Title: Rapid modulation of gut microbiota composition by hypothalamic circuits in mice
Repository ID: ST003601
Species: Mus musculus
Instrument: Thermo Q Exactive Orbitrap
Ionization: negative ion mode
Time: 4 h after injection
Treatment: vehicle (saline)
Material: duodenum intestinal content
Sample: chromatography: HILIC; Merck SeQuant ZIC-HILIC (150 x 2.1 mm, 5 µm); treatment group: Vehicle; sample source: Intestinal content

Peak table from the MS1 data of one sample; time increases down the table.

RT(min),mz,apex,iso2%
15.58,71.0139,3.4e5,-
15.58,185.8665,1.4e5,-
15.58,166.8341,1.2e5,-
15.58,182.9810,1.1e5,-
15.58,228.9827,8.5e4,-
15.58,345.2148,7.5e4,-
15.58,116.9085,5.2e4,-
15.58,190.8596,4.3e4,-
15.58,185.0131,3.1e4,-
15.63,207.9192,6.5e4,-
15.63,158.0470,6.4e4,-
15.63,230.0674,3.2e4,-
15.69,214.8806,3.2e5,-
15.69,159.8798,2.1e5,-
15.69,92.0107,9.6e4,-
15.69,248.9605,7.1e4,-
15.69,197.9638,7.0e4,-
15.69,301.2386,4.9e4,-
15.69,143.8662,4.8e4,-
15.69,174.0239,4.3e4,-
15.69,188.9339,4.3e4,-
15.69,203.0056,3.9e4,-
15.69,227.1293,3.8e4,-
15.69,297.1132,3.6e4,-
15.69,147.9641,3.4e4,-
15.69,171.1037,2.6e4,-
15.74,197.8087,6.1e5,-
15.74,75.0090,5.3e5,-
15.74,191.8561,1.9e5,-
15.74,161.8769,1.1e5,-
15.74,216.8774,1.0e5,-
15.74,150.0363,6.1e4,-
15.74,106.0239,5.1e4,-
15.74,142.9996,5.1e4,-
15.74,148.9508,4.3e4,-
15.74,371.2075,3.2e4,-
15.74,188.9503,3.1e4,-
15.74,188.9825,2.8e4,-
15.74,127.9406,2.8e4,-
15.79,253.1306,4.4e5,-
